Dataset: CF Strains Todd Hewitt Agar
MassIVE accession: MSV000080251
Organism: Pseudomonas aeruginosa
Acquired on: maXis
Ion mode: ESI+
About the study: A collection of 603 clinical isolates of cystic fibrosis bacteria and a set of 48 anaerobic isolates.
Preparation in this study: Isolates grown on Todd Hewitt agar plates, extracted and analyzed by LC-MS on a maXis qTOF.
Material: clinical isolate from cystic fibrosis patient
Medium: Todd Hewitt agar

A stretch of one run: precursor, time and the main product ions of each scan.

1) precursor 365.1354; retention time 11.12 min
Major [> 50 %]: [158.9622 162.0473 170.1945 349.3144]
Moderate [10–50 %]: [149.1263 166.1677 177.0200 183.1879 183.2127 184.8923 267.2051 309.0429 312.3296 319.1896]

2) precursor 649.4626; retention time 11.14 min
Major [> 50 %]: [649.4609]
Moderate [10–50 %]: [211.0586 537.3351 589.4418 647.4468]
Minor [≤ 10 %]: [107.9664 162.0473 189.1167 213.0754 229.0701 233.1738 242.8375 261.2208 281.2907 425.2035 490.3473 505.3435 535.3170 536.3243 538.3433 570.8737 590.4512]

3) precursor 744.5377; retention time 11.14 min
Major [> 50 %]: [744.5366]
Moderate [10–50 %]: [205.0430 215.0221 242.2771 287.1185 358.2399 359.2418 372.1620 392.2965 447.2983 460.7808 479.2822 523.3359 555.4664 556.9901 592.5057 630.4388 632.4163 641.4244 663.4573 675.6675 742.5194]

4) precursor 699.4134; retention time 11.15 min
Major [> 50 %]: [699.4135]
Moderate [10–50 %]: [81.0740 87.0438 117.0903 139.0624 226.9561 226.9869 244.1807 308.9660 311.2980 559.8604 563.3277 586.6699 625.5338 627.9077 655.4056]
Minor [≤ 10 %]: [157.0854 204.9861 415.2594 451.0438 591.3739 613.4365]

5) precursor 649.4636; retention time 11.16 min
Major [> 50 %]: [647.4464 649.4632]
Moderate [10–50 %]: [213.0759 425.2128 537.3425]
Minor [≤ 10 %]: [167.0685 190.1215 211.0935 227.1310 229.0753 259.9214 304.1545 332.2124 342.2292 510.3211 535.3228 536.3254 540.1642 589.4135 589.4493 646.4291 647.5460]

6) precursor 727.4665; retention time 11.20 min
Major [> 50 %]: [294.1325 685.4324 727.4647]
Moderate [10–50 %]: [87.0415 90.9746 203.1271 206.1458 215.1384 236.1278 258.1610 295.1412 297.2815 302.8670 304.0444 309.1682 320.9032 341.8092 345.2209 386.9754 427.2335 429.2748 554.4026]

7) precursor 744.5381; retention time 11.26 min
Major [> 50 %]: [744.5393]
Moderate [10–50 %]: [684.5156 742.5223]
Minor [≤ 10 %]: [205.0854 235.9575 251.0882 260.1268 269.1042 290.1411 308.1472 309.1569 324.1531 505.3489 572.3854 573.3808 618.5195 632.4117 633.4109 685.5150 687.4881 688.5079 706.7960]

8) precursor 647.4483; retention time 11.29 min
Major [> 50 %]: [647.4468]
Moderate [10–50 %]: [195.0625 211.0600 213.0757 216.9220 231.0838 305.1694 423.1964 475.3000 535.3293 587.4316 589.4495]
Minor [≤ 10 %]: [173.0176 243.9419 254.1434 311.0666 392.2770 552.4073 590.4760 613.7526 645.4877 645.5446]

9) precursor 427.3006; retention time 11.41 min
Major [> 50 %]: [427.2995]
Moderate [10–50 %]: [90.9800 158.0181 162.9945 184.2110 186.9027 189.1242 215.0592 226.8933 226.9921 273.1608 303.1432 331.9825 340.3179 367.2038 371.1568 372.1780 381.2823 425.2093 425.2953]
Minor [≤ 10 %]: [178.9075 268.1505]

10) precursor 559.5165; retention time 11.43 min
Major [> 50 %]: [559.5172]
Moderate [10–50 %]: [158.9637 168.8979 176.0693 197.1168 226.9540 255.1204 256.9654 333.2386 409.7971 443.1672 457.2833 480.3889 487.2934 498.9873 500.1692 515.3324 515.4761 531.2017 556.5406 557.4462 557.5253]

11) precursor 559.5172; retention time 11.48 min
Major [> 50 %]: [559.5139]
Moderate [10–50 %]: [134.0152 157.0806 165.1623 170.9606 172.0357 191.0326 219.0021 287.1088 311.1892 369.3419 372.1706 373.1569 451.3019 469.3338 472.3577 493.3017 516.3131 531.2565 536.3455 557.4337 557.4836]

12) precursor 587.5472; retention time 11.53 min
Major [> 50 %]: [587.5498]
Moderate [10–50 %]: [175.0290 176.0654 185.8876 217.0795 226.9492 230.0495 239.1655 248.1703 249.1013 252.8774 267.2867 332.9521 376.8296 389.3030 409.2662 413.7101 423.1071 583.5837 584.4004 585.2898 585.4004]

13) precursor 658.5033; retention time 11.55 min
Major [> 50 %]: [658.5023]
Moderate [10–50 %]: [546.3777 656.4790]
Minor [≤ 10 %]: [120.0247 148.9812 175.0331 184.9767 207.0661 225.0775 322.1366 357.2487 377.1903 434.2551 442.2982 450.9399 467.2057 489.3179 547.3798 583.9163 601.4429 603.3966 655.5228]

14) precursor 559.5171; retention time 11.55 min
Major [> 50 %]: [559.5194]
Moderate [10–50 %]: [119.0076 158.9655 167.0638 216.9238 218.9291 226.9581 234.0776 262.1479 281.1484 284.2736 311.2925 319.2049 450.2879 493.2147 515.3260 517.4426 525.3043 557.4345 557.4684 557.5976]
Minor [≤ 10 %]: [148.9351]

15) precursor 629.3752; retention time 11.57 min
Major [> 50 %]: [629.3710]
Moderate [10–50 %]: [67.9052 90.9789 147.0948 158.9704 177.0843 215.1485 227.9565 256.2434 260.1564 293.9884 298.9721 323.0598 354.9757 358.4411 545.3857 582.3855 586.5427 596.2792 608.5845 609.7670 626.6511]

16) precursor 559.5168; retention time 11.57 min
Major [> 50 %]: [559.5219]
Moderate [10–50 %]: [177.0711 201.0722 226.9461 241.0483 251.0952 254.9975 283.2693 294.7968 344.9757 357.1446 449.2816 474.2710 496.7977 515.3147 541.4098 544.4669 556.4649 557.1523 557.4266 557.4855 557.5264]

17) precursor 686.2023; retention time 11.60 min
Major [> 50 %]: [429.0889 684.1935]
Moderate [10–50 %]: [221.0851 225.0440 239.0947 252.9694 341.0172 355.0676 356.0694 357.0681 358.0699 360.0399 361.0345 430.0891 431.0871 489.0523 579.9020 599.4232 683.4346 684.2429 684.4361 686.2081]

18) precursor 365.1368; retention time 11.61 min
Major [> 50 %]: [123.1194 161.0194 183.1834 184.8900]
Moderate [10–50 %]: [155.0816 156.8318 158.9651 160.0497 175.0318 184.1690 185.8834 202.8944 226.9486 259.1180 279.1584 302.1699 324.3324 360.0455]

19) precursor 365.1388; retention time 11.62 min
Major [> 50 %]: [105.0434 123.0490 125.0949 158.9703 162.0529 183.1855 184.1799 184.2033 266.1379 304.3545 307.1144 327.2497 349.3280 349.9778 363.1682]
Moderate [10–50 %]: [90.9769 132.9498 181.9582 237.1105 263.2465 317.2686]

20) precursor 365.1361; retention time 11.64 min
Major [> 50 %]: [111.0810 183.1839 184.8872 314.6603 365.1328]
Moderate [10–50 %]: [122.0826 166.1577 238.2227 249.9304 253.1115 309.1099 324.3250 348.2984]

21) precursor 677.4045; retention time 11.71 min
Major [> 50 %]: [677.4028]
Moderate [10–50 %]: [111.0405 115.0733 176.0710 194.1269 229.0543 254.9762 291.2280 329.1849 334.9737 401.0451 411.0111 423.2111 441.0123 453.1935 473.1462 516.8419 525.4871 580.3577 631.3817 675.5371 675.5847]

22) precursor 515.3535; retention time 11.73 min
Major [> 50 %]: [515.3588]
Moderate [10–50 %]: [117.0698 173.1193 218.0174 232.8830 247.0532 253.8927 254.2476 284.2658 288.1232 311.1818 327.0616 438.6667 440.1753 443.2963 455.2925 473.4854 489.0144 512.3614 512.4064 512.4893 513.4102]

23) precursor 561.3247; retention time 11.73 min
Major [> 50 %]: [559.3832 561.3207]
Moderate [10–50 %]: [179.0730 281.2907 282.2784 286.1795 297.1689 312.3296 328.2419 391.9859 399.2374 401.2219 424.4773 455.8526 457.2689 487.3804 515.3259 515.3896 536.8560 558.4517 559.4604 559.5240]

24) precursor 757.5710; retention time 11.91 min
Major [> 50 %]: [757.5704]
Moderate [10–50 %]: [90.9751 108.0888 158.9666 167.9825 175.0374 175.1361 185.1284 186.1196 226.9641 229.1406 305.0628 355.0768 387.2342 406.2568 496.8243 563.0710 587.5638 637.3157 712.4697 755.5372 755.5955]

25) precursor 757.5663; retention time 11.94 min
Major [> 50 %]: [757.5685]
Moderate [10–50 %]: [101.0968 157.1077 203.1174 215.1589 217.0848 219.0987 226.9484 260.1581 261.1820 269.8695 300.9019 342.2285 371.8785 388.8158 420.8438 432.2352 561.1213 563.3839 709.0897 734.1393 752.8123]

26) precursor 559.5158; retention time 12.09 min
Major [> 50 %]: [515.3224 557.4450 559.5189]
Moderate [10–50 %]: [134.0152 135.0020 162.0534 169.0400 199.1315 226.9504 238.1060 247.2442 264.7480 281.8416 310.3133 321.0289 333.1897 343.6504 375.1720 398.9879 499.3161 549.8174 557.4882]

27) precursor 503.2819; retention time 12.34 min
Major [> 50 %]: [503.2805]
Moderate [10–50 %]: [121.0676 140.9749 161.0266 162.0479 176.0638 184.8879 216.9202 232.9013 266.9940 305.0788 341.2025 342.8691 371.1653 373.2334 399.2247 401.2380 457.2754 501.3417 501.3661 501.4129 501.4564]

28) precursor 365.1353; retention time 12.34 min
Major [> 50 %]: [83.0839 90.9766 132.0113 135.0180 137.0188 150.0673 162.0527 163.0510 176.0665 183.1936 184.8932 225.2682 227.0379 233.9795 277.8142 280.1717 304.1663]
Moderate [10–50 %]: [158.9572 229.1456 341.9605 363.2088]

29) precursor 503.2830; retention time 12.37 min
Major [> 50 %]: [503.2845]
Moderate [10–50 %]: [90.9767 135.0019 158.9665 175.0394 199.1286 205.0517 229.0043 369.1470 371.1612 399.2357 400.2394 438.1965 446.3659 457.2723 457.3271 474.0484 490.2334 501.3305 501.3695 501.3810 501.4369]

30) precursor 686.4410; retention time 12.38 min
Major [> 50 %]: [577.3760 683.4357 686.4360]
Moderate [10–50 %]: [117.0936 131.0743 158.9598 177.0149 244.9799 258.9992 314.1418 324.9873 334.9754 376.1967 399.2378 415.1018 429.0905 431.8696 462.9473 471.2997 544.8314 683.6201 684.4322]

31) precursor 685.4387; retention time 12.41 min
Major [> 50 %]: [685.4404]
Moderate [10–50 %]: [123.1217 158.9928 175.0295 179.0364 186.1275 223.0545 226.9529 279.1586 412.7530 415.9214 442.3232 447.2872 496.3142 555.0046 601.5472 617.2061 618.4068 618.5403 620.4056 642.6002 683.4316]

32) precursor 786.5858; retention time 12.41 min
Major [> 50 %]: [786.5860]
Moderate [10–50 %]: [149.1341 158.9627 186.1221 187.0589 226.9515 233.1812 241.0696 242.2903 243.1575 282.0323 284.8134 378.7274 393.2320 399.2031 475.2969 479.1054 503.3411 574.9058 586.3734 762.5227 766.7114]

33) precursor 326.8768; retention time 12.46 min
Major [> 50 %]: [90.9796 132.9975 134.0174 140.0912 146.0288 151.0356 158.0187 158.9640 172.0799 180.0401 181.0578 185.9805 186.2300 187.0883 190.0391 202.0396 242.2834 256.0227 256.2645 310.3058 311.2976 323.8914]

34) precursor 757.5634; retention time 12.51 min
Major [> 50 %]: [757.5658]
Moderate [10–50 %]: [87.0447 108.9495 195.1032 200.9536 216.9239 219.1336 226.9443 299.0699 303.0776 318.1310 357.9718 398.1883 430.2954 464.8636 465.2152 534.3333 583.2736 589.6572 646.4417 727.4578 754.5272]

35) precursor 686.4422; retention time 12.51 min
Major [> 50 %]: [109.1072 187.1311 241.0614 465.2409 577.3705 683.4246 684.4288]
Moderate [10–50 %]: [107.9681 169.0500 173.1528 221.0453 289.2505 298.0219 301.0116 315.1455 446.8598 482.1923 485.3930 545.4373 575.9607 579.9417 621.5409]

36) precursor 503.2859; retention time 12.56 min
Major [> 50 %]: [503.2853]
Moderate [10–50 %]: [118.1337 140.0453 162.0564 163.1462 175.0402 176.0628 184.8835 200.0767 205.0449 214.1213 229.0179 230.1568 230.9869 238.9582 285.0399 401.2216 457.2832 458.3303 481.7180 485.1054 501.3632]

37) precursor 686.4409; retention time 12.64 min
Major [> 50 %]: [107.9684 452.1504 683.4295 686.4379]
Moderate [10–50 %]: [113.1265 157.1197 173.1506 190.9279 200.1198 239.0562 242.9303 243.9384 260.1647 270.9713 291.8706 425.2393 432.0508 480.6582 529.3742 547.2136 547.8742 684.4833]

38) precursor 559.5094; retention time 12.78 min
Major [> 50 %]: [559.5125]
Moderate [10–50 %]: [133.0854 145.1005 187.0371 195.1322 200.9527 216.9215 222.1377 226.9485 254.1085 272.9780 285.0038 298.0101 312.3225 364.9987 412.2907 481.2546 515.3170 525.3967 541.5491 557.4257 557.4847]

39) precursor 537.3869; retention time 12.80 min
Major [> 50 %]: [537.3872]
Moderate [10–50 %]: [106.9491 123.9372 130.1591 135.0255 162.9981 184.8844 194.0255 217.8062 228.1025 272.0128 273.1353 282.2734 309.3255 311.2837 311.3496 369.2019 371.1460 389.1954 516.9638 534.5440 535.4341]

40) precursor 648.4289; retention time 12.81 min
Major [> 50 %]: [108.0848 186.1308 203.1239 215.1486 225.7727 226.9442 229.1395 247.8224 255.2216 261.1660 291.9756 320.8532 336.8070 371.2376 422.9579 427.1259 446.8554 472.8005 509.0305 645.4934 646.4202 648.4343]

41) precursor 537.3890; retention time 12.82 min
Major [> 50 %]: [537.3884]
Minor [≤ 10 %]: [90.9747 121.0599 176.0629 184.1048 226.9488 229.1103 256.2608 264.8441 282.2787 283.2776 295.1683 299.1193 311.2842 355.9265 371.1589 372.2244 399.7344 496.9947 500.1996 535.2770 535.3229]

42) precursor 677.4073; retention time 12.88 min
Major [> 50 %]: [677.4054]
Moderate [10–50 %]: [115.0759 184.8923 199.1313 249.8514 253.0731 340.0590 342.8618 405.9826 443.2421 490.8979 497.0437 537.2571 537.3950 538.4023 539.3901 609.0577 619.4138 653.4378 661.4608 669.4246 675.4542]

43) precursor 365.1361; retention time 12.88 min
Major [> 50 %]: [97.1042 107.9685 122.0385 183.1852 184.1740 184.8896 228.9590 262.1856 300.3163 324.3280 339.1285]

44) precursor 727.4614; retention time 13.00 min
Major [> 50 %]: [685.4319]
Moderate [10–50 %]: [686.4296 687.4399 725.8493 727.4620]
Minor [≤ 10 %]: [193.1144 215.1523 216.9205 270.9768 310.7143 352.8905 362.9344 379.9092 424.9139 521.1940 537.3790 597.4491 659.1793 670.1572 723.5000 725.1479 725.5840]

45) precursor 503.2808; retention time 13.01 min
Major [> 50 %]: [503.2768]
Moderate [10–50 %]: [132.9853 161.0131 162.0476 162.0667 175.0305 176.0619 213.0085 230.9927 258.2751 301.2180 323.1530 371.1662 384.1402 428.0788 454.4592 457.2672 458.2175 458.3069 500.3705 501.3690 501.4171]

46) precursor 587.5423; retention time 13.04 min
Major [> 50 %]: [587.5437]
Moderate [10–50 %]: [82.9440 115.0817 133.0862 135.0126 158.9638 162.0490 244.8415 253.8725 280.9460 326.3018 375.3351 385.1756 390.0499 449.8601 517.2436 566.4147 584.3627 584.8937 585.4733 585.5192 585.5594]

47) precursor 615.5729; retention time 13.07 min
Major [> 50 %]: [615.5784]
Moderate [10–50 %]: [97.0959 107.9659 144.0760 149.8985 152.0897 158.9639 177.0297 200.9522 208.9489 243.9391 272.9897 308.8632 340.8862 343.8840 444.0270 582.8550 612.3931 612.4324 613.3417 613.5532]
Minor [≤ 10 %]: [245.9440]

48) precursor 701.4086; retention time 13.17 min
Major [> 50 %]: [226.9526]
Moderate [10–50 %]: [90.9763 103.0780 140.0746 149.1311 158.9652 174.9998 175.0314 204.1303 216.9190 277.9798 301.1609 342.8727 362.9263 410.8878 429.2993 437.7679 655.3954 669.4501 698.4449 698.9348 701.3987]

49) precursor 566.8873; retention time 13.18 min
Major [> 50 %]: [158.9635 226.9526]
Moderate [10–50 %]: [90.9758 188.1009 564.3640]
Minor [≤ 10 %]: [64.9930 107.9622 161.0163 218.9204 227.9522 236.9258 294.9316 295.1399 295.9396 299.3108 302.8706 385.1710 429.1259 468.8506 469.2983 559.3096 565.2727]

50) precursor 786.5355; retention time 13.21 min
Major [> 50 %]: [124.0872 226.9523]
Moderate [10–50 %]: [90.9763 95.0353 123.0938 125.0892 126.1087 140.1740 158.9625 159.9694 175.1425 224.0146 242.9317 259.9126 269.1757 362.9284 430.9130 446.8932 447.8131 447.9054 651.8657 783.5312]
